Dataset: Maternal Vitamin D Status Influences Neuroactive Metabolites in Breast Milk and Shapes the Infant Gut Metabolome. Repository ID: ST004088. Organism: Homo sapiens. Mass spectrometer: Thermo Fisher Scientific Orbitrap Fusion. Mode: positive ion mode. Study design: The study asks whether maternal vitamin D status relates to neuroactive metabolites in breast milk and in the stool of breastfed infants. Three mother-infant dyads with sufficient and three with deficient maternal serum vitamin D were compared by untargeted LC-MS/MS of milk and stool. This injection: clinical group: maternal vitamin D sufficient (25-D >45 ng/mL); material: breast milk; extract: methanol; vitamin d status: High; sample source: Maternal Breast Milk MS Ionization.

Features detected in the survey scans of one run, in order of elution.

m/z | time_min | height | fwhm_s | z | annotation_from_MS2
129.0546 | 0.32 | 2.2e5 | 30 | - |
371.3013 | 0.64 | 1.5e5 | 12 | - |
371.3010 | 0.76 | 1.6e5 | 15 | - |
129.0546 | 0.77 | 2.1e5 | 41 | - |
371.3036 | 1.00 | 1.2e5 | 9 | 1 |
371.3016 | 1.01 | 1.7e5 | 20 | 1 |
184.9855 | 1.06 | 3.0e5 | 8 | 1 |
139.9879 | 1.06 | 1.3e5 | 8 | - |
116.9719 | 1.06 | 1.2e5 | 8 | - |
115.9641 | 1.07 | 1.3e5 | 8 | - |
371.3007 | 1.17 | 1.5e5 | 3 | 1 |
371.3015 | 1.24 | 1.4e5 | 13 | 1 |
128.0192 | 1.29 | 1.4e6 | 4 | - |
129.0201 | 1.32 | 1.8e5 | 11 | 1 |
128.0192 | 1.32 | 1.6e6 | 1 | 1 |
125.9862 | 1.32 | 1.2e6 | 6 | 1 |
151.0352 | 1.32 | 8.2e5 | 11 | 1 |
110.0087 | 1.32 | 6.4e5 | 10 | 1 |
102.9703 | 1.32 | 4.0e5 | 12 | - |
105.0033 | 1.32 | 3.1e5 | 11 | 1 |
100.0244 | 1.32 | 2.9e5 | 11 | - |
123.0404 | 1.32 | 2.9e5 | 10 | 1 |
167.0128 | 1.32 | 2.6e5 | 12 | 1 |
156.0142 | 1.32 | 1.9e5 | 11 | 1 |
120.9809 | 1.32 | 1.4e5 | 12 | - |
128.0192 | 1.33 | 1.6e6 | 9 | 1 |
143.9968 | 1.33 | 4.8e5 | 13 | 1 |
132.9982 | 1.33 | 2.5e5 | 11 | 1 |
171.9917 | 1.36 | 1.4e5 | 13 | - |
148.9757 | 1.37 | 1.5e5 | 12 | - |
409.2705 | 1.43 | 2.5e6 | 10 | 1 |
393.2971 | 1.43 | 7.1e5 | 13 | 1 |
104.1070 | 1.44 | 1.1e6 | 4 | - | C5H14NO [M]+
156.0768 | 1.46 | 2.0e5 | 15 | 1 |
104.1070 | 1.48 | 1.3e6 | 3 | - | C5H14NO [M]+
104.1071 | 1.50 | 1.3e6 | 4 | 1 | C5H14NO [M]+
175.1189 | 1.50 | 1.3e5 | 16 | 1 |
371.3007 | 1.50 | 1.5e5 | 11 | 1 |
162.1124 | 1.53 | 1.1e6 | 12 | - | C7H16NO3+
114.0662 | 1.56 | 3.0e5 | 11 | - |
371.3007 | 1.58 | 1.2e5 | 17 | 1 |
129.0546 | 1.60 | 1.9e5 | 23 | - |
241.0311 | 1.62 | 1.6e5 | 7 | 1 |
371.3309 | 1.63 | 1.3e5 | 2 | - |
203.5634 | 1.63 | 1.2e5 | 5 | 2 |
211.5521 | 1.64 | 4.3e5 | 6 | 2 |
191.0389 | 1.64 | 2.6e5 | 6 | 2 |
200.0442 | 1.64 | 2.4e5 | 6 | 2 |
182.0336 | 1.64 | 1.4e5 | 5 | 2 |
381.0785 | 1.65 | 3.0e6 | 6 | 1 |
365.1054 | 1.65 | 1.4e6 | 6 | 1 |
362.0971 | 1.65 | 8.9e5 | 5 | 2 |
354.1082 | 1.65 | 3.8e5 | 5 | 2 |
533.1542 | 1.66 | 4.3e5 | 6 | 2 |
448.1656 | 1.66 | 3.1e5 | 8 | 1 |
443.0477 | 1.66 | 2.3e5 | 7 | 1 |
525.1654 | 1.66 | 2.0e5 | 5 | 2 |
418.1552 | 1.67 | 2.5e5 | 7 | 1 |
147.0764 | 1.68 | 6.3e5 | 9 | 1 |
462.1812 | 1.68 | 1.9e5 | 11 | 1 |
148.0604 | 1.69 | 2.2e6 | 6 | 1 |
130.0498 | 1.69 | 9.1e5 | 5 | 1 |
432.1707 | 1.69 | 4.0e5 | 12 | 1 |
490.1757 | 1.72 | 2.9e6 | 12 | 1 |
132.0767 | 1.72 | 7.8e5 | 9 | - |
489.1920 | 1.72 | 4.8e5 | 9 | - | C17H33N2O14+
185.0766 | 1.72 | 2.3e5 | 12 | 1 |
184.0732 | 1.75 | 4.4e6 | 12 | - | Phosphocholine, C5H15NO4P [M]+
264.1189 | 1.75 | 1.2e5 | 14 | - |
258.1097 | 1.78 | 6.6e6 | 13 | 1 | C8H21NO6P+
181.0707 | 1.81 | 1.4e5 | 8 | 1 |
388.1810 | 1.82 | 7.1e5 | 25 | 1 |
271.0811 | 1.82 | 1.9e5 | 27 | 1 |
343.1229 | 1.83 | 1.2e7 | 27 | 1 |
325.1124 | 1.83 | 1.1e7 | 27 | 1 |
163.0600 | 1.83 | 3.9e6 | 27 | 1 |
145.0495 | 1.83 | 2.0e6 | 27 | 1 | C6H9O4+
127.0389 | 1.83 | 8.7e5 | 11 | 1 |
307.1023 | 1.83 | 1.7e5 | 26 | 1 |
505.1756 | 1.83 | 1.6e5 | 23 | 1 |
360.1500 | 1.84 | 5.0e5 | 39 | - |
403.1555 | 1.84 | 1.5e5 | 12 | - |
129.0546 | 1.85 | 1.6e5 | 6 | - |
116.0706 | 1.86 | 1.3e5 | 14 | - |
289.0917 | 1.88 | 1.8e5 | 27 | 1 | C12H17O8+
204.1230 | 1.88 | 6.6e5 | 7 | 1 | Acetylcarnitine, C9H18NO4 [M]+
386.1654 | 1.88 | 1.4e5 | 20 | - |
181.0706 | 1.88 | 1.4e5 | 3 | - |
181.0706 | 1.92 | 1.3e5 | 4 | - |
129.0546 | 1.96 | 1.7e5 | 7 | - |
489.1807 | 2.00 | 4.9e5 | 25 | - |
371.3288 | 2.00 | 1.3e5 | 85 | - |
181.0706 | 2.00 | 1.2e5 | 3 | - |
309.1179 | 2.02 | 1.4e5 | 17 | - |
118.0863 | 2.04 | 2.0e5 | 8 | - |
181.0708 | 2.05 | 1.2e5 | 12 | - |
460.2019 | 2.06 | 3.1e5 | 7 | 1 | C17H34NO13+
362.0972 | 2.09 | 2.2e5 | 19 | 1 |
418.1915 | 2.09 | 1.2e5 | 14 | 1 | C15H32NO12+
372.0809 | 2.10 | 1.2e5 | 17 | - |
370.0830 | 2.11 | 7.6e5 | 25 | 2 |
541.1404 | 2.11 | 3.3e5 | 16 | 2 |
542.1412 | 2.12 | 1.8e5 | 15 | 1 |
533.1542 | 2.13 | 1.4e5 | 13 | 1 |
371.0832 | 2.16 | 2.9e5 | 16 | - |
303.2169 | 2.21 | 1.2e5 | 28 | - |
443.0477 | 2.22 | 1.7e5 | 37 | - |
442.0399 | 2.23 | 1.7e5 | 30 | - |
321.2275 | 2.23 | 1.5e5 | 29 | - |
371.3007 | 2.31 | 1.2e5 | 11 | 1 |
172.9770 | 2.33 | 1.6e5 | 28 | - |
129.0546 | 2.36 | 1.8e5 | 20 | - |
371.3031 | 2.39 | 1.2e5 | 6 | - |
371.3008 | 2.43 | 1.5e5 | 10 | 1 |
129.0546 | 2.47 | 1.9e5 | 5 | - |
113.9637 | 2.47 | 1.4e5 | 29 | - |
310.1131 | 2.49 | 2.1e5 | 12 | - |
129.0546 | 2.59 | 1.9e5 | 6 | - |
129.0546 | 2.62 | 2.0e5 | 6 | - |
129.0546 | 2.75 | 2.0e5 | 4 | - | C6H9O3+
129.0546 | 2.79 | 2.0e5 | 4 | - | C6H9O3+
129.0546 | 2.86 | 2.0e5 | 4 | - | C6H9O3+
371.3010 | 2.86 | 1.3e5 | 10 | - |
443.0476 | 2.90 | 1.5e5 | 52 | - |
634.2173 | 2.91 | 6.5e5 | 16 | 1 | C23H40NO19+
371.3008 | 2.91 | 1.3e5 | 8 | - |
123.0553 | 2.97 | 1.5e5 | 6 | - |
454.1549 | 3.01 | 3.4e5 | 10 | 1 | C17H28NO13+
371.3007 | 3.02 | 1.2e5 | 8 | - |
169.0356 | 3.08 | 2.2e5 | 10 | 1 |
371.3006 | 3.12 | 1.2e5 | 4 | - |
129.0546 | 3.15 | 2.1e5 | 6 | - |
370.0830 | 3.23 | 1.9e5 | 48 | 2 |
129.0546 | 3.25 | 2.1e5 | 5 | - |
371.3009 | 3.26 | 1.5e5 | 8 | 1 |
129.0546 | 3.27 | 2.0e5 | 4 | - |
182.0812 | 3.29 | 1.2e5 | 17 | - |
129.0546 | 3.38 | 1.9e5 | 5 | - |
371.3009 | 3.39 | 1.4e5 | 6 | - |
132.1019 | 3.49 | 2.8e5 | 20 | - |
129.0546 | 3.50 | 1.9e5 | 3 | - |
371.3008 | 3.55 | 1.5e5 | 12 | 1 |
129.0546 | 3.60 | 1.9e5 | 4 | - |
371.3008 | 3.65 | 1.4e5 | 10 | - |
291.9511 | 3.69 | 1.3e5 | 33 | - |
129.0546 | 3.71 | 2.1e5 | 8 | - |
371.3011 | 3.87 | 1.4e5 | 18 | - |
129.0546 | 3.98 | 1.9e5 | 3 | - |
129.0546 | 4.01 | 1.8e5 | 3 | - |
129.0546 | 4.08 | 1.9e5 | 7 | - |
371.3007 | 4.10 | 1.4e5 | 15 | - |
371.3016 | 4.20 | 1.5e5 | 10 | - |
129.0546 | 4.28 | 1.9e5 | 10 | - | C6H9O3+
371.3009 | 4.28 | 1.7e5 | 13 | 1 |
371.3037 | 4.40 | 1.4e5 | 8 | - |
129.0546 | 4.43 | 1.9e5 | 11 | - | C6H9O3+
371.3011 | 4.60 | 1.3e5 | 9 | - |
371.3008 | 4.75 | 1.4e5 | 13 | 1 |
645.7251 | 4.86 | 1.9e5 | 23 | 2 |
129.0546 | 4.91 | 1.9e5 | 27 | - |
371.3016 | 4.93 | 1.5e5 | 27 | 1 |
129.0546 | 5.07 | 1.9e5 | 25 | - |
371.3011 | 5.21 | 1.5e5 | 23 | - |
371.3012 | 5.34 | 1.3e5 | 6 | - |
371.3010 | 5.48 | 1.5e5 | 12 | 1 |
129.0546 | 5.59 | 1.9e5 | 18 | - |
371.3012 | 5.65 | 1.5e5 | 20 | 1 |
129.0546 | 5.71 | 1.8e5 | 2 | - |
371.3015 | 5.80 | 1.3e5 | 8 | 1 |
129.0546 | 5.83 | 1.8e5 | 7 | - |
129.0546 | 5.98 | 1.9e5 | 13 | - |
371.3008 | 6.01 | 1.3e5 | 16 | - |
129.0546 | 6.09 | 1.8e5 | 9 | - |
371.3012 | 6.11 | 1.5e5 | 10 | - |
371.3031 | 6.14 | 1.3e5 | 4 | - |
183.0513 | 6.15 | 1.4e5 | 18 | - |
371.3007 | 6.21 | 1.7e5 | 10 | 1 |
129.0546 | 6.36 | 1.9e5 | 18 | - |
371.3009 | 6.37 | 1.4e5 | 23 | 1 |
129.0546 | 6.63 | 1.8e5 | 19 | - |
166.0863 | 6.69 | 2.1e5 | 19 | 1 | C9H12NO2+
141.9586 | 6.74 | 2.8e5 | 397 | - |
371.3008 | 6.82 | 1.3e5 | 17 | - |
129.0546 | 6.87 | 1.9e5 | 15 | - |
371.3012 | 6.93 | 1.2e5 | 8 | - |
371.3007 | 7.02 | 1.3e5 | 10 | - |
371.3037 | 7.04 | 1.7e5 | 4 | - |
129.0546 | 7.09 | 1.8e5 | 7 | - |
371.3009 | 7.19 | 1.5e5 | 9 | - |
371.3034 | 7.19 | 1.3e5 | 8 | - |
129.0546 | 7.32 | 1.8e5 | 7 | - |
129.0546 | 7.39 | 1.7e5 | 2 | - |
371.3011 | 7.40 | 1.3e5 | 9 | 1 |
129.0546 | 7.48 | 1.7e5 | 6 | - |
129.0546 | 7.52 | 1.7e5 | 3 | - |
371.3013 | 7.57 | 1.3e5 | 21 | - |
129.0546 | 7.58 | 1.7e5 | 4 | - |
129.0546 | 7.65 | 1.8e5 | 10 | - |
371.3008 | 7.78 | 1.3e5 | 14 | - |
129.0546 | 7.81 | 1.8e5 | 2 | - |
